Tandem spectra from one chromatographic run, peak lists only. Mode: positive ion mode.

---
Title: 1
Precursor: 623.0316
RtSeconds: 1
masses: [623.032,540.004,477.985,558.015,475.990,393.964,455.983,413.970,415.967,331.944]
heights: [100,83,30,28,19,19,18,12,11,10]

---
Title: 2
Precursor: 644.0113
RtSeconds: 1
masses: [644.011,602.024,603.023,455.989,539.999,637.970,460.491,434.851,604.032]
heights: [100,33,12,7,5,4,4,4,4]

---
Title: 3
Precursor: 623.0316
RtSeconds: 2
masses: [623.032,540.004,477.985,558.015,393.964,475.990,455.983,413.971,415.966,331.944]
heights: [100,86,32,26,21,19,17,13,10,10]

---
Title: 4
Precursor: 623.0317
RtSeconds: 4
masses: [623.032,540.004,477.985,558.015,393.964,475.991,455.983,415.967,413.972,331.944]
heights: [100,83,32,26,18,18,16,12,11,10]

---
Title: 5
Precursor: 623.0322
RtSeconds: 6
masses: [623.032,540.004,477.985,558.015,393.964,475.989,455.982,413.970,415.966,331.944]
heights: [100,86,33,26,20,19,15,12,12,10]

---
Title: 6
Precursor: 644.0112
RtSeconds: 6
masses: [644.008,602.022,327.217,622.022,518.002,396.870,562.013,341.210]
heights: [100,47,10,5,5,5,4,4]

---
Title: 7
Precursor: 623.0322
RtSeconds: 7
masses: [623.032,540.004,477.986,558.016,393.964,475.990,455.983,415.968,413.971,331.944]
heights: [100,84,34,28,21,21,17,13,13,10]

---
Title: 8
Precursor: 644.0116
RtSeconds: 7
masses: [644.012,602.018,622.036,325.200,398.867,341.199]
heights: [100,29,9,8,4,3]

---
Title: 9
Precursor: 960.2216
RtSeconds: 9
masses: [644.011,339.184,341.201,645.014,340.186,342.202,343.215,357.188,622.026,358.196]
heights: [100,49,28,16,13,8,7,5,4,3]

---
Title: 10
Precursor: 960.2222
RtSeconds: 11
masses: [644.008,339.183,341.197,645.018,340.189,357.196,343.221,342.202,358.203,646.011]
heights: [100,54,34,13,12,8,5,4,4,3]

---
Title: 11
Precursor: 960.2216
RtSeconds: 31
masses: [644.013,339.183,341.200,340.187,645.013,342.198,357.196,358.199,642.986,430.899]
heights: [100,50,30,11,9,7,6,4,3,3]

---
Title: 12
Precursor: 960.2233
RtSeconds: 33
masses: [644.014,339.184,341.199,645.014,340.188,357.197,343.218,342.208,622.032,158.942]
heights: [100,77,35,25,20,11,6,6,5,3]

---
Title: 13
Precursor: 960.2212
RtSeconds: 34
masses: [644.011,339.184,341.199,357.194,340.185,645.020,342.198,158.942,343.202]
heights: [100,49,33,16,15,15,7,3,3]

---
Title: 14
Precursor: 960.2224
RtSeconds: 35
masses: [644.012,339.184,341.199,357.195,340.186,342.201,645.012,343.213,622.029,358.199]
heights: [100,60,40,22,19,13,10,10,7,6]

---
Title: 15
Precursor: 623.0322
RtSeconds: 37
masses: [623.032,540.004,477.986,558.015,475.989,393.964,455.983,413.970,415.966,541.006]
heights: [100,81,31,27,19,18,16,11,11,10]

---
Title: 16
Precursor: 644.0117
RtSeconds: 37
masses: [644.009,602.021,603.028,562.023,582.010,206.929,400.839,501.984]
heights: [100,47,6,5,5,5,5,5]

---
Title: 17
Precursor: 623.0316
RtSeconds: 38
masses: [623.031,540.004,477.985,558.014,475.989,393.963,455.983,413.971,541.006,331.944]
heights: [100,82,33,27,18,17,16,13,10,10]

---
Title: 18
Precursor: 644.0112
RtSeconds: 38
masses: [644.010,602.020,327.220,622.021,603.031,475.075,125.965,325.207,457.304,498.416]
heights: [100,33,10,9,8,6,6,6,6,5]

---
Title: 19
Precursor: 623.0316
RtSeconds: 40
masses: [623.032,540.004,477.986,558.016,475.989,393.964,455.984,413.970,415.966,331.945]
heights: [100,84,34,27,18,17,16,14,11,9]

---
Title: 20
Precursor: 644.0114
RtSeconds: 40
masses: [644.011,602.020,582.012,622.041,325.201,603.029,617.965,518.001,530.972,578.895]
heights: [100,33,13,12,5,5,4,4,4,4]

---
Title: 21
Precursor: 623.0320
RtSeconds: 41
masses: [623.032,540.004,477.986,558.016,475.991,393.965,455.983,413.971,415.967,331.944]
heights: [100,84,33,27,17,16,16,10,10,9]

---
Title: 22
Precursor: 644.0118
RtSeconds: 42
masses: [644.010,602.027,325.204,548.817,341.200,582.036,158.942,480.781,327.230]
heights: [100,23,5,4,4,4,4,4,4]

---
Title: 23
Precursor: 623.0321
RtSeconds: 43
masses: [623.032,540.004,477.985,558.014,475.989,393.964,455.983,413.970,415.966,541.007]
heights: [100,84,31,27,19,19,15,12,11,11]

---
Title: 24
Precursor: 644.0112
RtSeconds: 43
masses: [644.010,602.023,622.026,327.221,637.991,603.019,582.013,455.986,326.210]
heights: [100,35,13,7,6,5,5,5,5]

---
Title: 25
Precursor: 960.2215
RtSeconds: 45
masses: [644.011,339.184,341.201,645.014,357.197,342.203,340.188,622.029,359.205,339.277]
heights: [100,70,35,19,12,11,11,7,6,4]

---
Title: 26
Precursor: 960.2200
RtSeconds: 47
masses: [644.014,339.183,341.199,340.184,645.011,357.191,342.205,343.213,358.205,646.018]
heights: [100,54,45,20,17,10,10,5,5,4]

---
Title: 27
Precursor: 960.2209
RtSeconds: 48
masses: [644.012,339.184,341.198,357.197,645.010,343.215,340.188,342.207,646.036,622.035]
heights: [100,50,47,19,16,8,5,5,4,4]

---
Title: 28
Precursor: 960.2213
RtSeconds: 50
masses: [644.010,339.184,341.198,340.187,645.021,357.196,343.214,355.056,763.877,80.917]
heights: [100,57,24,15,13,8,4,3,2,2]

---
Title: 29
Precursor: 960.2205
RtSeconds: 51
masses: [644.011,339.185,341.201,340.188,645.014,357.194,343.212,342.205,622.025,646.022]
heights: [100,51,41,24,13,10,6,4,3,3]

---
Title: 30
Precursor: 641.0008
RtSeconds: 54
masses: [602.025,603.024,622.021,339.185,540.004,637.965,623.066]
heights: [100,46,20,16,16,14,11]

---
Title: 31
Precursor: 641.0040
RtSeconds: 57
masses: [602.020,603.024,327.218,343.214,640.999,622.032,582.009,518.006,540.561,541.008]
heights: [100,22,16,15,15,14,13,10,10,10]

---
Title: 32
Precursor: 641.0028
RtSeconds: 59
masses: [602.020,603.024,622.038,327.214,325.204,323.193,641.010,339.179,327.186,316.897]
heights: [100,34,21,20,19,15,15,13,13,13]

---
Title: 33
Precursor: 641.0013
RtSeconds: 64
masses: [602.020,622.031,530.812,323.187,341.199,603.027,545.067,327.191,436.047,479.078]
heights: [100,15,14,13,10,10,10,9,9,9]

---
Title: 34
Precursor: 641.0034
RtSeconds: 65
masses: [602.020,603.031,641.000,341.202,540.004,622.024,237.006]
heights: [100,25,24,21,15,15,12]

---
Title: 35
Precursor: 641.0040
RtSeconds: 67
masses: [602.022,603.021,325.207,582.011,641.001,323.187,622.030,324.190]
heights: [100,24,20,17,15,13,13,11]

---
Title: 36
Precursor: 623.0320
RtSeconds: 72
masses: [623.031,540.004,477.985,558.015,475.990,455.984,393.964,413.971,415.967,331.944]
heights: [100,80,33,26,18,15,15,11,11,9]

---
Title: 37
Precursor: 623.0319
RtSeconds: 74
masses: [623.032,540.004,477.986,558.015,475.989,393.963,455.982,413.970,415.966,541.008]
heights: [100,83,33,26,19,18,16,11,11,10]

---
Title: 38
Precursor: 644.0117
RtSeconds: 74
masses: [644.011,602.021,341.199,603.027,622.041,325.203,492.903,540.010,541.996,392.952]
heights: [100,40,12,11,8,8,7,6,6,6]

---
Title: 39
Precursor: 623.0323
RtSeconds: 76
masses: [623.032,540.004,477.985,558.015,393.965,475.990,455.982,415.967,413.972,541.007]
heights: [100,88,34,28,20,19,17,12,10,10]

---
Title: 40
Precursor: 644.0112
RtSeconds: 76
masses: [644.010,602.021,622.025,582.008,393.968,325.195,360.909,386.865,518.003]
heights: [100,24,11,6,6,5,5,5,4]

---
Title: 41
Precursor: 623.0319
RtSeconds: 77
masses: [623.031,540.004,477.985,558.015,475.990,393.963,455.982,415.966,413.969,331.943]
heights: [100,84,33,26,19,17,16,12,11,11]

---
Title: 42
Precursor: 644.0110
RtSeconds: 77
masses: [644.012,602.021,325.198,582.022,518.002,377.893,562.010,623.031,324.187,405.394]
heights: [100,26,7,7,6,6,6,6,6,6]

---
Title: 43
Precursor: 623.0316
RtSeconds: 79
masses: [623.032,540.004,477.985,558.015,393.965,475.990,455.983,413.970,415.966,541.007]
heights: [100,84,32,27,18,18,14,11,10,10]

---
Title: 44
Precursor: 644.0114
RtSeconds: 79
masses: [644.015,602.025,603.028,325.202,622.040,331.096,323.182,518.001,327.184,582.009]
heights: [100,32,15,10,7,6,6,6,6,5]

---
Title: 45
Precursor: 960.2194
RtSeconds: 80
masses: [644.012,339.182,341.200,340.186,645.018,357.197,343.217,342.205,226.942,158.939]
heights: [100,59,31,13,13,11,10,5,4,4]

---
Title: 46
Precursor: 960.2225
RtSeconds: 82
masses: [644.012,339.183,341.199,645.009,340.184,357.195,342.203,622.029,646.027,343.213]
heights: [100,49,33,17,13,12,9,5,5,5]

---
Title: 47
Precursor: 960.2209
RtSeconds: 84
masses: [644.011,339.184,341.200,645.011,340.187,357.196,342.203,622.024,646.016,343.210]
heights: [100,50,36,18,18,8,7,6,4,3]

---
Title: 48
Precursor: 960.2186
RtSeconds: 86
masses: [644.011,339.183,341.197,645.008,340.188,342.202,357.196,358.196,622.028,646.019]
heights: [100,80,29,19,12,9,9,6,5,4]

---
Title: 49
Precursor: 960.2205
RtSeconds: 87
masses: [644.011,339.183,341.198,645.015,357.196,340.182,342.201,358.202,622.042,339.280]
heights: [100,51,22,13,12,9,7,5,4,3]

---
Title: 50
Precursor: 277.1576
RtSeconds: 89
masses: [105.043,277.157,106.046,173.088,79.024,152.924,103.027,117.972,77.008,102.943]
heights: [100,44,7,6,4,3,3,3,3,2]

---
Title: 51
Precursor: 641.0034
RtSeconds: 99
masses: [602.024,327.222,603.025,582.014,325.208,604.029,411.796,641.004,339.194,482.886]
heights: [100,23,22,22,21,20,19,17,17,14]

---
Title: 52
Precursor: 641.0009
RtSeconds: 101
masses: [602.023,603.033,326.209,339.183,214.904,434.880,641.002,325.209,236.904]
heights: [100,39,26,16,16,14,14,13,12]

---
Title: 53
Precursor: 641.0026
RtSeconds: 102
masses: [602.023,641.008,341.204,325.205,622.043,339.179,603.020,352.927]
heights: [100,31,31,28,24,22,21,16]

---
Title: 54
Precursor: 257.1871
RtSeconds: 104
masses: [105.043,257.187,187.103,106.047,188.108,140.894,210.908,84.929,158.907,83.030]
heights: [100,67,56,11,9,7,7,7,6,6]

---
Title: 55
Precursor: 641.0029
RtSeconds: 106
masses: [602.022,341.201,327.211,325.202,622.028,504.858,641.002,298.885]
heights: [100,24,18,18,18,16,14,13]

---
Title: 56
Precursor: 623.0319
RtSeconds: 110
masses: [623.031,540.004,477.985,558.014,393.963,475.989,455.983,415.966,413.971,331.944]
heights: [100,91,34,28,21,21,17,12,12,11]

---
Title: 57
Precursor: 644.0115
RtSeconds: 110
masses: [644.012,602.023,327.221,622.037,325.265,446.855,236.915,488.860,470.855,378.906]
heights: [100,41,8,6,6,5,5,5,5,5]

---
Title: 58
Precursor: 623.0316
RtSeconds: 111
masses: [623.032,540.004,477.986,558.014,475.990,393.964,455.983,415.967,413.971,331.944]
heights: [100,88,33,29,21,19,17,12,12,11]

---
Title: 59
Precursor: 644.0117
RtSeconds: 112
masses: [644.013,602.021,327.224,325.200,327.187,582.018,365.133,237.013]
heights: [100,40,10,8,8,5,5,5]

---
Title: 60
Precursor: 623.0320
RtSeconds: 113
masses: [623.031,540.004,477.986,558.015,455.984,475.990,393.964,413.971,415.967,331.944]
heights: [100,77,30,25,18,17,17,12,11,10]

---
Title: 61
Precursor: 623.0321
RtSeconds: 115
masses: [623.032,540.004,477.986,558.016,393.963,475.989,455.983,413.970,415.967,541.006]
heights: [100,91,36,28,23,22,18,13,13,11]

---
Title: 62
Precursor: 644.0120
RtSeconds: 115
masses: [644.011,602.016,622.030,603.025,530.730,396.896,439.018]
heights: [100,37,11,9,7,5,5]

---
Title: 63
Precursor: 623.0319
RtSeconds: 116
masses: [623.032,540.004,477.985,558.015,475.990,393.964,455.982,413.970,415.966,331.945]
heights: [100,84,30,27,18,17,16,12,11,10]

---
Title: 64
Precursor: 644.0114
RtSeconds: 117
masses: [644.010,602.024,224.915,637.979,623.032]
heights: [100,37,7,6,6]

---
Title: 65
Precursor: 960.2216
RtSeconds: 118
masses: [644.013,339.185,341.202,340.186,357.191,645.013,342.202,622.015,646.010,358.201]
heights: [100,58,27,18,8,7,7,5,5,4]

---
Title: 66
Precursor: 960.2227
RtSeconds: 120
masses: [644.012,341.198,339.182,645.016,357.196,340.190,342.204,158.942,337.167,343.212]
heights: [100,42,42,16,14,13,6,5,5,4]

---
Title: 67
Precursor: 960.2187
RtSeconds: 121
masses: [644.012,339.183,341.200,340.188,357.197,645.014,622.031,343.215,342.205,337.170]
heights: [100,75,38,18,15,11,6,6,4,3]

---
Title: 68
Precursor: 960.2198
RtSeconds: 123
masses: [644.011,339.184,341.200,340.187,645.016,357.197,342.203,622.025,158.943,337.164]
heights: [100,60,35,14,12,10,9,7,4,3]

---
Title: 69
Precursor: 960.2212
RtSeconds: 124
masses: [644.011,339.184,341.199,645.012,340.187,357.192,342.204,646.028,337.171,358.199]
heights: [100,67,49,20,16,12,8,6,5,4]

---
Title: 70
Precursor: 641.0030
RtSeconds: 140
masses: [602.020,641.007,325.209,517.997,603.031,582.015,538.011,622.037,623.026,637.966]
heights: [100,27,23,23,21,17,16,15,15,14]

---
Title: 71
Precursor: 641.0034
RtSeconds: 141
masses: [602.023,325.198,540.004,339.181,622.033,366.873]
heights: [100,14,14,13,12,11]

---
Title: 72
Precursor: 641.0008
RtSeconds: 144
masses: [602.026,641.006,622.035,325.199,603.027,327.214,158.944,582.015,323.182]
heights: [100,21,15,12,10,10,10,9,8]

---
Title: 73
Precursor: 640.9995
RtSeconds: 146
masses: [602.021,325.205,327.225,322.170,482.791,325.154,434.874,341.199]
heights: [100,31,28,21,19,18,17,15]

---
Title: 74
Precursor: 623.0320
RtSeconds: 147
masses: [623.031,540.004,477.985,558.015,475.990,393.963,455.983,413.971,415.967,541.007]
heights: [100,84,32,30,20,20,17,12,12,10]

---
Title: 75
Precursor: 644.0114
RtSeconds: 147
masses: [644.008,602.026,325.199,327.221,90.949,213.919,274.900,339.188,582.020]
heights: [100,32,8,8,6,5,5,4,4]

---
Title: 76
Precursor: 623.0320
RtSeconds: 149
masses: [623.032,540.004,477.986,558.016,475.991,393.964,455.983,413.971,415.967,331.944]
heights: [100,85,34,30,19,19,17,12,11,10]

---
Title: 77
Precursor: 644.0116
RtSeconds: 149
masses: [644.014,602.018,438.837,326.210,339.182,224.925,456.210,603.021,343.219]
heights: [100,26,6,5,5,5,5,5,4]

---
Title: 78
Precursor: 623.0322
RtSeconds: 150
masses: [623.032,540.004,477.986,558.015,393.963,475.990,455.983,413.971,415.967,331.944]
heights: [100,87,35,29,21,20,18,14,12,10]

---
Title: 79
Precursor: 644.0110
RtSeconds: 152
masses: [644.009,602.021,325.202,603.023,327.219,276.952]
heights: [100,31,10,8,8,4]

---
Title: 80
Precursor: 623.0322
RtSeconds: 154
masses: [623.032,540.004,477.985,558.015,393.963,475.990,455.983,413.971,541.007,415.967]
heights: [100,89,32,27,19,19,16,13,11,10]

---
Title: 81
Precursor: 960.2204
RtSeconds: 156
masses: [644.010,339.184,341.202,357.195,645.016,340.192,343.210,342.201,355.059,358.196]
heights: [100,66,38,15,15,13,8,8,6,5]

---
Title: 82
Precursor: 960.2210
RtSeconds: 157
masses: [644.012,339.185,341.197,340.185,645.010,357.201,342.203,343.208,622.034,158.940]
heights: [100,53,29,17,13,11,4,3,3,3]

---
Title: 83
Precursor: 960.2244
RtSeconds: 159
masses: [644.014,339.183,341.201,645.008,340.189,357.197,342.201,622.036,343.219,610.826]
heights: [100,58,36,16,14,13,7,5,4,3]

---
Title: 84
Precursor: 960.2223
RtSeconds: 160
masses: [644.011,339.183,341.201,645.013,357.193,342.201,340.190,337.174,622.026,715.859]
heights: [100,49,28,15,13,12,11,4,3,3]

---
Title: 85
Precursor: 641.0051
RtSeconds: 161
masses: [602.021,325.204,622.030,327.215,603.025,438.962,323.185,455.978,600.711,362.868]
heights: [100,50,30,25,25,19,19,17,16,16]

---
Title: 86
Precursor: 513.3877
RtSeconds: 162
masses: [513.388,116.045,158.060,107.060,243.194,454.312,105.042,88.045,161.116,456.319]
heights: [100,18,11,4,4,4,4,3,3,3]

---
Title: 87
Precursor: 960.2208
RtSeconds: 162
masses: [644.012,339.183,341.199,357.192,340.183,645.017,343.210,342.207,187.102,226.938]
heights: [100,67,44,16,16,12,9,8,5,4]

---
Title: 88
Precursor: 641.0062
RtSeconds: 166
masses: [602.028,622.038,429.858,352.905,505.779,327.230,389.182]
heights: [100,31,24,19,18,17,17]

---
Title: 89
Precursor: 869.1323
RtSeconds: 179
masses: [248.090,249.093,644.012,252.146,645.012]
heights: [100,21,13,3,3]

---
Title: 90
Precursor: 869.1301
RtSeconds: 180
masses: [248.090,249.092,644.013,252.141,622.034,645.020]
heights: [100,17,11,4,3,2]

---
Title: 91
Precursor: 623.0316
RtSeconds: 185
masses: [623.032,540.004,477.986,558.016,475.990,393.964,455.983,413.970,415.966,541.007]
heights: [100,80,32,26,19,18,16,13,10,9]

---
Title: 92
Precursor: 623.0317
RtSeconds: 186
masses: [623.032,540.005,477.986,558.015,393.963,475.990,455.983,415.966,331.944,413.971]
heights: [100,89,33,28,21,20,17,13,12,11]

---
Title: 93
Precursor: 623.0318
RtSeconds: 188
masses: [623.031,540.004,477.986,558.015,393.963,475.990,455.982,415.966,413.971,541.008]
heights: [100,83,32,28,18,18,16,13,12,11]

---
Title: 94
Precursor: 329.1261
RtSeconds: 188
masses: [329.125,269.101,109.039,117.045,119.022,91.026,131.061,119.060,93.039,129.043]
heights: [100,16,15,13,11,11,11,10,9,9]

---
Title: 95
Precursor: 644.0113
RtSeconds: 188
masses: [329.127,644.009,330.131,602.022,622.028,598.260,334.255,338.103,458.998]
heights: [100,30,18,15,6,5,5,5,4]

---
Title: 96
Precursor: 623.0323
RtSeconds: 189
masses: [623.032,540.004,477.986,558.015,475.990,393.965,455.984,415.967,331.945,413.971]
heights: [100,76,30,25,17,17,15,11,10,10]

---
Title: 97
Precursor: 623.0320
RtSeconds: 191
masses: [623.032,540.005,477.986,558.015,475.990,393.964,455.983,413.970,415.966,331.944]
heights: [100,82,34,29,20,19,15,12,11,11]

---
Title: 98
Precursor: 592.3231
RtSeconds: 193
masses: [271.117,140.084,168.082,150.069,341.200,272.121,243.097,343.211,590.321,342.203]
heights: [100,67,63,47,22,22,19,17,16,13]

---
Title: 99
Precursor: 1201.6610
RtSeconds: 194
masses: [1183.653,1184.663,420.188,271.118,1185.661,168.082,334.166,1201.666,150.069,462.273]
heights: [100,70,41,39,28,22,19,15,13,11]

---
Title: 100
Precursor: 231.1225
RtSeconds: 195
masses: [123.056,121.039,91.025,105.043,129.045,115.029,95.057,131.061,107.022,128.037]
heights: [100,74,72,63,44,39,38,36,33,31]

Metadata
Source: Cyanobacteria
MS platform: maXis
Preparation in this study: Extracts and SPE fractions; UltiMate 3000 UPLC, Kinetex 1.7 um C18 column (50x2.1 mm), maXis Impact HD Q-TOF with ESI, Bruker.
Method: C18 reversed phase, ESI, maXis Q-TOF
Data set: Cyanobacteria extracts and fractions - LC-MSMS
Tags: Cyanobacteria
